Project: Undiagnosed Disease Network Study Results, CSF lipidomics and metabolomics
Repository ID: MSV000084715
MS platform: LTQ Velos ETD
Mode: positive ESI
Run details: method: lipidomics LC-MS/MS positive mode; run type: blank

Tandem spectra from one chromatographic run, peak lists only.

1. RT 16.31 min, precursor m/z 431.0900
# abundant
343.0033
# less abundant
341.0544 / 342.1126 / 361.0203

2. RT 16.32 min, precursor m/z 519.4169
# abundant
387.2837 / 403.2921 / 431.1849 / 434.9852 / 443.3145 / 459.1111 / 461.2449 / 475.0151 / 501.3328 / 502.3292

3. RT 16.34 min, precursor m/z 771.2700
# abundant
311.1567 / 654.7266 / 683.3360 / 686.2095 / 711.3713 / 713.2061 / 714.0134 / 735.2735 / 752.8699 / 753.6146

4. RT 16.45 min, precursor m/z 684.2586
# abundant
281.0524 / 285.0108 / 355.0710
# less abundant
149.0457 / 221.0849 / 223.0645 / 266.9998 / 299.0629 / 341.0192 / 359.0298

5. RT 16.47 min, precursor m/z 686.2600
# abundant
355.0703 / 356.0718 / 357.0687
# less abundant
221.0852 / 281.0528 / 283.0513 / 285.0123 / 287.0047 / 359.0267 / 431.0871

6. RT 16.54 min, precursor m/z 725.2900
# abundant
595.3967 / 637.3095 / 639.9608 / 640.9664 / 665.2687 / 707.4756 / 717.0223 / 717.6263
# less abundant
681.1287 / 708.5428

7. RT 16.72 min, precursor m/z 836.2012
# abundant
149.0454 / 221.0847 / 223.0640 / 281.0522 / 341.0184 / 355.0706 / 400.9856 / 415.0370 / 418.9948 / 475.0048

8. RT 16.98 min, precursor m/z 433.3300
# abundant
85.0820 / 127.0995 / 141.0729 / 148.9830 / 275.1346 / 289.0634 / 293.1750
# less abundant
99.0987 / 307.2362 / 416.2262

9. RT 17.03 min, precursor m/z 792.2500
# abundant
505.0915 / 743.0129 / 757.1553
# less abundant
371.0417 / 429.0834 / 431.1169 / 447.0753 / 503.0746 / 504.0558 / 521.0979

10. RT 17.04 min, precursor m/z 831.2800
# abundant
371.2892 / 698.6456 / 728.8397 / 745.5464 / 746.3934 / 768.1925 / 771.1957 / 772.8810 / 787.1432 / 813.5103

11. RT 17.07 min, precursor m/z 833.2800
# abundant
339.1922 / 748.3071 / 749.0384 / 773.5008 / 782.2189 / 815.5312 / 816.8286
# less abundant
693.1833 / 728.7327 / 774.8234

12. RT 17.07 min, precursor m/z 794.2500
# abundant
505.1227 / 507.1664 / 744.4210 / 745.2148 / 759.3290
# less abundant
357.1160 / 373.1860 / 431.0458 / 506.1982 / 743.2175

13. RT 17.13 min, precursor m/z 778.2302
# abundant
223.0639 / 281.0526 / 299.0623 / 341.0193 / 355.0706 / 359.0286
# less abundant
225.0485 / 267.0004 / 285.0097 / 429.0926

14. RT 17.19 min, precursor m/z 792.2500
# abundant
505.0795 / 743.0794 / 757.1636
# less abundant
371.1628 / 429.0453 / 431.1100 / 447.1444 / 503.0835 / 504.0328 / 741.7783

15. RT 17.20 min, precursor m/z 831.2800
# abundant
746.1444 / 771.1739 / 771.8060 / 773.1484 / 787.0302 / 795.3665 / 813.1250 / 815.1770
# less abundant
759.4902 / 823.4022

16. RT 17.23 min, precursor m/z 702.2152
# abundant
595.1813 / 667.1031 / 685.5650
# less abundant
503.3391 / 563.1850 / 617.4354 / 644.3022 / 650.7079 / 666.0358 / 684.4374

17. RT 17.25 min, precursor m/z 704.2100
# abundant
596.4906 / 597.1710 / 598.2424 / 644.1245 / 669.0726 / 686.5367 / 695.3585 / 696.0892
# less abundant
595.2833 / 687.5746

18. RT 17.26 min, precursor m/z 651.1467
# abundant
147.0661 / 149.0453 / 221.0850 / 225.0436 / 239.0957 / 341.0188 / 355.0711 / 359.0299 / 400.9856 / 475.0049

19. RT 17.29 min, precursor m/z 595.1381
# abundant
116.8531 / 193.9365 / 269.2306 / 307.0154 / 356.2964 / 400.9868 / 402.9853 / 419.0113 / 455.1957 / 468.5618

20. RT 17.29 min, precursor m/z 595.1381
# abundant
475.0077 / 491.1944 / 535.2849 / 537.3261 / 563.0956 / 577.3480 / 579.0842 / 586.0562
# less abundant
403.0314 / 490.2283

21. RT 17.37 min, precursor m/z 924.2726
# abundant
281.0520 / 285.0105 / 299.0625 / 341.0187 / 355.0708 / 359.0299
# less abundant
149.0453 / 223.0646 / 266.9999 / 429.0903

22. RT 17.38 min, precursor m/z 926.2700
# abundant
149.0453 / 266.9993 / 281.0518 / 285.0103 / 299.0630 / 341.0184 / 355.0707 / 356.0708 / 357.0685 / 359.0305

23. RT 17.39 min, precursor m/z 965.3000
# abundant
721.1005 / 743.0905 / 779.4140 / 891.3618 / 902.0309 / 907.6049 / 929.4873 / 946.4128 / 947.6746
# less abundant
948.6554

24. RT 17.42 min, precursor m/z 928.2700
# abundant
431.0955 / 892.4114 / 893.2450
# less abundant
355.0432 / 357.1075 / 429.1693 / 430.0880 / 432.0812 / 433.0464 / 447.0861

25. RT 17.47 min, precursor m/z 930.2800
# abundant
894.2303 / 895.1631
# less abundant
431.0657 / 433.0685

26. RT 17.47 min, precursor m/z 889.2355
# abundant
355.1992 / 429.0984
# less abundant
341.1967 / 415.1943 / 571.2976 / 587.6456 / 701.4540 / 738.3750 / 804.6910 / 857.5335

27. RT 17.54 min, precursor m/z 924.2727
# abundant
267.0001 / 281.0523 / 285.0106 / 341.0189 / 355.0710 / 359.0304
# less abundant
149.0456 / 223.0650 / 225.0440 / 299.0621

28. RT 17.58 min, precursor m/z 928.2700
# abundant
431.1627 / 892.6017 / 893.2525
# less abundant
355.1956 / 356.1688 / 357.1662 / 429.2230 / 430.1149 / 432.2027 / 433.0797

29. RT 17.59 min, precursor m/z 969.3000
# abundant
284.9182 / 336.7045 / 659.3981 / 761.0053 / 811.6286 / 883.6263 / 901.6130 / 938.1871 / 951.0690 / 954.4219

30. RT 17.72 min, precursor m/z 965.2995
# abundant
865.3211 / 877.9764 / 881.1130 / 905.6588 / 906.2850 / 922.3800 / 947.9200 / 948.7576 / 949.8399
# less abundant
795.8959

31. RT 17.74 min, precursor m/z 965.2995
# abundant
907.2276 / 947.6785 / 948.8394
# less abundant
845.7210 / 880.1028 / 905.2099 / 905.8740 / 929.2911 / 932.7970 / 946.6951

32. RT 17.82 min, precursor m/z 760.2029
# abundant
223.0644 / 281.0520 / 285.0105 / 299.0624 / 355.0708
# less abundant
225.0435 / 266.9997 / 341.0187 / 359.0295 / 429.0899

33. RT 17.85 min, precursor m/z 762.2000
# abundant
223.0643 / 225.0463 / 281.0519 / 282.0522 / 283.0491 / 285.0105 / 299.0619 / 355.0706 / 356.0715 / 357.0685

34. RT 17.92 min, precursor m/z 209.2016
# abundant
149.0417 / 167.0013 / 182.1639 / 191.0790
# less abundant
151.0973 / 152.1694 / 153.1759 / 163.1043
# low abundance
135.0408 / 181.1894

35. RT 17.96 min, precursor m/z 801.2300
# abundant
696.9685 / 716.0641 / 741.0547 / 741.9540 / 743.0856 / 783.1716
# less abundant
655.4845 / 671.4771 / 685.3731 / 716.9918

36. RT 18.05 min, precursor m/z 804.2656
# abundant
429.0457 / 503.0183 / 740.5044 / 741.1761
# less abundant
281.0217 / 355.0739 / 371.1328 / 445.0596 / 519.0706 / 739.3995

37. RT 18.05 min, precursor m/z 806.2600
# abundant
505.0578 / 743.0916
# less abundant
371.0469 / 429.1180 / 430.0731 / 431.1087 / 447.0910 / 503.0064 / 504.0774 / 741.9755

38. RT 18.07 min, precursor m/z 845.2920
# abundant
683.0192 / 757.2649 / 759.9950 / 760.7354 / 785.3386 / 786.7422 / 787.3500 / 801.2256 / 826.8986 / 827.6133

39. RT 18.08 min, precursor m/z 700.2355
# abundant
223.0644 / 281.0519 / 285.0104 / 341.0187 / 355.0708 / 359.0298
# less abundant
225.0436 / 266.9995 / 299.0623 / 429.0898

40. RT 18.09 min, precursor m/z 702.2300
# abundant
223.0641 / 281.0523 / 283.0499 / 285.0107 / 341.0188 / 343.0168 / 355.0711 / 356.0713 / 357.0685
# less abundant
299.0615

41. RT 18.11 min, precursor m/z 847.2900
# abundant
527.3521 / 625.2474 / 731.2030 / 758.2392 / 759.1318 / 762.1650 / 785.1008 / 787.2845 / 789.0124 / 829.3726

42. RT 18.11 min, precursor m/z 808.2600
# abundant
505.1274 / 506.0361 / 507.0545 / 744.3070 / 745.1207
# less abundant
430.9982 / 433.0363 / 447.0561 / 729.1404 / 743.2912

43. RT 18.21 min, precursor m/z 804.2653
# abundant
429.1010 / 503.0242 / 740.3844 / 741.2111 / 787.6517
# less abundant
281.0430 / 355.0903 / 445.1857 / 519.1420 / 719.3000

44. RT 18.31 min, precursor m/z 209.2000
# abundant
139.1644 / 149.0275 / 166.9721 / 182.2001 / 191.0817
# less abundant
100.1382 / 151.1368 / 153.1880 / 181.2004 / 192.2014

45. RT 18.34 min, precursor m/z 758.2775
# abundant
281.0518 / 285.0104 / 341.0187 / 355.0706 / 359.0295 / 429.0899
# less abundant
149.0452 / 223.0643 / 266.9998 / 299.0621

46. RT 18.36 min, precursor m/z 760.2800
# abundant
149.0452 / 281.0519 / 341.0187 / 342.0183 / 343.0164 / 355.0706 / 356.0718 / 357.0687 / 359.0285 / 361.0280

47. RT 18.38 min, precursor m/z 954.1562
# abundant
147.0661 / 149.0453 / 221.0851 / 400.9856 / 460.9527 / 534.9713 / 594.9391 / 654.9056 / 728.9247
# less abundant
742.9772

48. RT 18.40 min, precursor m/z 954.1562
# abundant
905.0861 / 921.0984
# less abundant
817.0505 / 831.0587 / 919.2039 / 937.0182

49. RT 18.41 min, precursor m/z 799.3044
# abundant
111.0739 / 112.0478 / 114.9951 / 306.1202 / 350.3815 / 375.1956 / 615.6875 / 772.8189 / 772.9264 / 786.6723

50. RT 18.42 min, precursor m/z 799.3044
# abundant
629.0334 / 669.3481 / 714.1183 / 739.3609 / 741.2686 / 755.2113 / 779.6083 / 780.8470 / 781.6094 / 789.1143

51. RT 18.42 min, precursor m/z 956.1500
# abundant
147.0658 / 149.0452 / 221.0851 / 536.9684 / 596.9366 / 656.9029 / 728.9288 / 729.9268 / 730.9241 / 744.9738

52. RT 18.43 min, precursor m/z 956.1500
# abundant
906.9848 / 922.9293
# less abundant
818.9723 / 833.0098 / 849.0469 / 921.0609 / 938.4885 / 939.1455

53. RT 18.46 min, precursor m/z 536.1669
# abundant
149.0456 / 281.0525 / 299.0631 / 415.0389
# less abundant
147.0665 / 221.0855 / 223.0648 / 326.9674 / 341.0194 / 344.9781

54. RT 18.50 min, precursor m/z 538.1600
# abundant
147.0663 / 149.0455 / 281.0524 / 282.0529 / 283.0495 / 299.0627 / 300.0633 / 301.0603 / 346.9753 / 417.0365

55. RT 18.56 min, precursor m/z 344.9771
# abundant
263.1254 / 285.1111 / 303.0786 / 326.4007 / 327.1168 / 328.2183
# less abundant
256.7393 / 261.2900 / 280.8145 / 287.0651

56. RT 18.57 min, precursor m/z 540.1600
# abundant
149.0453 / 151.0420 / 281.0520 / 282.0528 / 283.0494 / 284.0498 / 285.0467 / 301.0601 / 303.0574 / 419.0341

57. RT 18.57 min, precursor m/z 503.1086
# abundant
147.0661 / 149.0453 / 221.0850 / 281.0520 / 299.0625 / 326.9667 / 341.0188 / 344.9773 / 415.0380
# less abundant
359.0296

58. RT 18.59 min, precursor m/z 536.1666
# abundant
149.0454 / 281.0522 / 299.0627 / 415.0383
# less abundant
147.0662 / 221.0851 / 223.0645 / 326.9670 / 341.0191 / 344.9776

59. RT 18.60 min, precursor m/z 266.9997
# abundant
169.0933 / 193.1892 / 203.2000 / 209.2453 / 249.2031
# less abundant
109.0907 / 121.0132 / 125.1685 / 189.1765 / 211.0806

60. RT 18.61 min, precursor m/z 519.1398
# abundant
147.0659 / 149.0454 / 281.0519 / 299.0626 / 326.9665
# less abundant
221.0847 / 341.0196 / 344.9783 / 359.0313 / 415.0368

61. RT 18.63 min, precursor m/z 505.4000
# abundant
147.0663 / 149.0453 / 151.0420 / 281.0522 / 282.0522 / 283.0496 / 299.0626 / 301.0600 / 346.9754 / 417.0355

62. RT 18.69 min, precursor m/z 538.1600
# abundant
147.0661 / 149.0454 / 281.0522 / 282.0529 / 283.0495 / 299.0626 / 300.0636 / 301.0605 / 343.0167 / 417.0362

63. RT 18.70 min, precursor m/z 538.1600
# abundant
505.0379 / 521.1119
# less abundant
281.0623 / 283.0027 / 520.4856
# low abundance
282.0167

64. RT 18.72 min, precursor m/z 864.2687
# abundant
237.0801 / 266.9996 / 281.0521 / 285.0106 / 341.0186 / 355.0710 / 359.0295
# less abundant
149.0457 / 223.0646 / 299.0628

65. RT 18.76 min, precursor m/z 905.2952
# abundant
682.9973 / 743.0762 / 816.9926 / 820.2460 / 842.4135 / 845.5980 / 887.0255 / 887.8848 / 888.7652
# less abundant
820.8711

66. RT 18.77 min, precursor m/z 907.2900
# abundant
619.3358 / 757.0914 / 757.9899 / 773.3273 / 819.2419 / 822.1992 / 823.0145 / 889.0021 / 889.7960 / 890.8793

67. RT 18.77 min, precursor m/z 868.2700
# abundant
132.9930 / 237.0802 / 257.0761 / 283.0491 / 343.0169 / 356.0748 / 357.0695 / 501.8790 / 532.8287 / 659.4527

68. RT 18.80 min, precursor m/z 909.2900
# abundant
778.7829 / 802.8818 / 821.1525 / 823.9045 / 832.4849 / 851.5398 / 868.8428 / 879.3348 / 891.1696 / 891.7959

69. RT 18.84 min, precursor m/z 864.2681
# abundant
237.0798 / 281.0517 / 285.0107 / 341.0181 / 355.0707 / 359.0291
# less abundant
149.0461 / 266.9988 / 299.0621 / 429.0894

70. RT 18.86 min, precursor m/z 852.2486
# abundant
223.0642 / 266.9988 / 281.0517 / 285.0097 / 299.0622 / 341.0178 / 355.0705 / 359.0294
# less abundant
149.0451 / 225.0430

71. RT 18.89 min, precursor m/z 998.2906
# abundant
266.9996 / 281.0518 / 285.0105 / 299.0624 / 341.0186 / 355.0707 / 359.0295
# less abundant
149.0452 / 223.0643 / 225.0435

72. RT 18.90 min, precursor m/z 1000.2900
# abundant
149.0450 / 266.9991 / 281.0518 / 285.0106 / 299.0627 / 341.0181 / 355.0704 / 356.0711 / 357.0688 / 359.0286

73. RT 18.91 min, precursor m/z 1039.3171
# abundant
519.0726 / 594.9318 / 909.3099 / 950.9474 / 953.3941 / 954.0798 / 976.0906 / 978.9808 / 1021.0754 / 1021.7014

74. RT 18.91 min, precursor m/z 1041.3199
# abundant
486.8375 / 706.1750 / 749.4453 / 904.9424 / 913.4595 / 955.2476 / 967.6056 / 997.5153 / 1000.4666 / 1019.5598

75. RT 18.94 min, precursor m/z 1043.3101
# abundant
449.6587 / 522.9555 / 607.5337 / 757.4801 / 827.3775 / 871.3226 / 952.9764 / 958.8145 / 998.8604
# less abundant
821.2789

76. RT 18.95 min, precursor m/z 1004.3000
# abundant
969.2325

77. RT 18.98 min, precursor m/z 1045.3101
# abundant
994.0389
# less abundant
599.0106 / 906.2939 / 1009.9792 / 1010.7700 / 1013.3368 / 1029.2169
# low abundance
368.3330 / 788.6080 / 992.7859

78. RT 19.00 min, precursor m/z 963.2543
# abundant
281.0284 / 354.9501 / 429.1201 / 503.2422 / 903.6671 / 945.0170 / 945.8662 / 946.8844
# less abundant
325.1720 / 877.6237

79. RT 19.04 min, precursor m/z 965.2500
# abundant
280.9897 / 503.1633 / 668.9287 / 743.0687 / 877.0745 / 878.0892 / 929.4543 / 947.1681 / 947.8881 / 948.8392

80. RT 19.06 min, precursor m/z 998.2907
# abundant
267.0001 / 281.0521 / 285.0105 / 299.0629 / 341.0187 / 355.0709 / 359.0296
# less abundant
149.0452 / 223.0644 / 225.0432

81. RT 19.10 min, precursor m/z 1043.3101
# abundant
297.2299 / 561.0985 / 795.4088 / 857.1956 / 885.8150 / 942.2059 / 957.6655 / 984.3004 / 984.9564 / 1026.9442

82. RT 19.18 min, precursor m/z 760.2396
# abundant
281.0520 / 285.0105 / 299.0623 / 341.0186 / 355.0708 / 359.0295
# less abundant
149.0452 / 223.0642 / 266.9997 / 429.0891

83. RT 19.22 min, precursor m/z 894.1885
# abundant
147.0660 / 149.0452 / 221.0849 / 460.9522 / 534.9717 / 594.9390 / 668.9573
# less abundant
281.0515 / 299.0621 / 400.9857

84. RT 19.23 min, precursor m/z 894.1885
# abundant
845.0734 / 858.5980 / 859.2214 / 877.2049
# less abundant
757.1147 / 861.1653 / 876.5052
# low abundance
860.5239

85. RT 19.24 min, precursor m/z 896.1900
# abundant
147.0658 / 149.0452 / 221.0853 / 462.9526 / 536.9722 / 596.9368 / 669.9573 / 670.9566
# less abundant
534.9690 / 595.9421

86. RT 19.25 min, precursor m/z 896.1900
# abundant
847.1073 / 861.0667 / 879.0987
# less abundant
863.0726
# low abundance
759.0287 / 861.8370 / 877.7667

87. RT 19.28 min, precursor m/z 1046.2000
# abundant
995.2532 / 1011.0969
# less abundant
907.0360 / 993.7347 / 994.5708 / 1010.1631
# low abundance
981.0265

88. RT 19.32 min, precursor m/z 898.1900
# abundant
849.1268 / 863.0643 / 881.0231
# less abundant
775.1274 / 791.1100 / 865.1240 / 881.8464
# low abundance
789.2449 / 790.3414 / 863.8429

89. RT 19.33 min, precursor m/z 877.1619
# abundant
400.9858 / 534.9720 / 788.8921
# less abundant
149.0457 / 460.9540 / 475.0045 / 594.9418 / 659.7070 / 726.2557 / 789.8876

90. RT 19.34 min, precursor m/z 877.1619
# abundant
683.1127 / 757.1404 / 771.1536 / 787.2081 / 788.9163 / 819.6456 / 845.2217 / 859.0674 / 859.7455 / 860.7371

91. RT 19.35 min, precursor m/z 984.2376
# abundant
877.0673 / 933.2620 / 949.1603 / 967.0068
# less abundant
771.1710 / 787.1928 / 845.1129 / 859.1719 / 898.8055 / 899.7056

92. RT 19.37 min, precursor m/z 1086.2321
# abundant
824.3258 / 843.5079 / 869.1803 / 901.5699 / 944.3965 / 946.9243 / 966.0159 / 1002.2607 / 1029.4528 / 1069.1378

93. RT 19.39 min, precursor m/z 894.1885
# abundant
787.1401 / 876.6279 / 877.2618
# less abundant
771.1085 / 845.2377 / 859.2049 / 861.2312
# low abundance
786.3483 / 875.2256 / 878.4481

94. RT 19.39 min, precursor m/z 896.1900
# abundant
789.1345 / 879.0555
# less abundant
773.0937 / 788.2933 / 847.1437 / 861.1014 / 879.7437
# low abundance
863.0929 / 877.8627

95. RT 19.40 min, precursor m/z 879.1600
# abundant
773.1361 / 788.2709 / 789.1642 / 819.5930 / 847.1151 / 861.3447 / 862.4644
# less abundant
772.3643 / 787.1088 / 791.1526

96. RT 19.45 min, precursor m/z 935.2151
# abundant
750.5186 / 773.1530 / 847.2156 / 849.9329 / 874.6309 / 875.4022 / 899.5957 / 903.3572 / 916.7607 / 917.6801

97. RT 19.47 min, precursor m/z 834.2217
# abundant
223.0644 / 281.0521 / 285.0107 / 299.0626 / 341.0188 / 355.0709
# less abundant
225.0437 / 266.9998 / 359.0293 / 429.0900

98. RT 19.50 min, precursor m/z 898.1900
# abundant
791.0470 / 880.6492 / 881.2688
# less abundant
761.1108 / 775.0243 / 789.1226 / 790.0488 / 813.1655 / 849.2109 / 879.4939

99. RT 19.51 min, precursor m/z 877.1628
# abundant
771.1550 / 787.1039 / 859.4707
# less abundant
788.9107 / 791.8430 / 817.0831 / 819.2201 / 833.2113 / 845.3505 / 860.8406

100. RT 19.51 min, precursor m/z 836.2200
# abundant
223.0643 / 266.9995 / 281.0521 / 285.0107 / 299.0609 / 341.0182 / 355.0709 / 356.0715 / 357.0688
# less abundant
225.0439

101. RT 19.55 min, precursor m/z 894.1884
# abundant
147.0659 / 149.0451 / 221.0845 / 460.9527 / 534.9729 / 594.9388 / 668.9575
# less abundant
281.0514 / 299.0645 / 400.9868

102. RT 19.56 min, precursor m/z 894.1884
# abundant
845.0629 / 861.0681 / 877.0732
# less abundant
756.9962 / 787.0330 / 875.8564
# low abundance
683.0518 / 771.1783 / 859.1556

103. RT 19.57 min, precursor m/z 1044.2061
# abundant
922.1755 / 993.9852 / 1009.5605 / 1010.2183 / 1027.9110
# less abundant
906.0215 / 938.0717 / 985.2488 / 1012.0936 / 1027.1249

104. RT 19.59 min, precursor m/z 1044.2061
# abundant
921.1320 / 937.2575 / 984.2140 / 993.2015 / 1008.7006 / 1009.3187 / 1026.8490
# less abundant
936.1775 / 958.7979 / 959.6451

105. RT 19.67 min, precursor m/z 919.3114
# abundant
757.0779 / 831.1715
# less abundant
623.1622 / 732.6188 / 733.7097 / 743.1275 / 834.4000 / 859.0844 / 859.8990 / 901.5953

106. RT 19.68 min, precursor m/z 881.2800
# abundant
355.0576 / 356.0815 / 357.1731 / 817.6484 / 818.2675
# less abundant
358.1327 / 505.1058 / 506.0891 / 580.1913 / 816.8290

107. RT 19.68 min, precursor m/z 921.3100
# abundant
833.0475 / 903.5961 / 904.7395
# less abundant
677.6013 / 745.1713 / 759.0770 / 816.7674 / 831.9922 / 834.1387 / 839.4386

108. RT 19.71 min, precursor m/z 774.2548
# abundant
281.0518 / 285.0104 / 341.0181 / 355.0704 / 359.0276
# less abundant
149.0456 / 223.0639 / 267.0010 / 299.0632 / 429.0927

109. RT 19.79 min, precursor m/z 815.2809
# abundant
796.5836 / 797.5804
# less abundant
142.0562 / 232.7383 / 283.1091 / 370.1636 / 375.2279 / 403.7289 / 539.2180 / 682.6584

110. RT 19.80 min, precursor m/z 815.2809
# abundant
730.3460 / 755.1659 / 757.3668 / 779.3994 / 796.7292 / 797.6845 / 806.6514
# less abundant
397.2526 / 773.4016 / 803.9950

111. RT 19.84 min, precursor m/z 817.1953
# abundant
623.0446 / 697.1147 / 711.1552 / 727.1270 / 785.1086 / 799.2338
# less abundant
710.0908 / 728.8884 / 800.8965
# low abundance
221.0652

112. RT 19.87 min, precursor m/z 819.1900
# abundant
699.0558 / 713.0953 / 729.1295 / 787.2391 / 801.0765
# less abundant
625.0847 / 712.1584 / 727.0598 / 728.1919 / 803.0921

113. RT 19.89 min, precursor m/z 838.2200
# abundant
821.0817
# less abundant
715.1934 / 731.2086 / 747.1624 / 761.6935 / 780.0599 / 789.1268 / 803.3716 / 805.2836 / 819.8383

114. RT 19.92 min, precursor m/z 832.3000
# abundant
429.0470 / 503.0948 / 740.5316 / 741.1995
# less abundant
281.0093 / 355.0615 / 371.0732 / 445.0322 / 519.0718 / 739.5676

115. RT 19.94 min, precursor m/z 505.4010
# abundant
281.0618 / 282.1049 / 283.0851 / 417.1278 / 445.1400 / 487.3041 / 496.9307 / 497.5679
# less abundant
301.0828 / 488.3282

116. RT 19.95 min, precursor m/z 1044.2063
# abundant
993.0743 / 1009.0974
# less abundant
891.1208 / 905.1370 / 979.2078 / 995.2676 / 1011.1057 / 1026.0619 / 1027.0494
# low abundance
959.2012

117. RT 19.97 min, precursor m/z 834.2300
# abundant
503.1013 / 504.1920 / 505.0901 / 742.2645 / 743.1964 / 816.7750 / 817.3973
# less abundant
281.1611 / 431.0542 / 726.9517

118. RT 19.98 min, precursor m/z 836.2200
# abundant
745.1153 / 819.0318
# less abundant
505.1127 / 506.1277 / 507.1138 / 713.1119 / 729.1433 / 743.9620 / 787.1526 / 803.1321
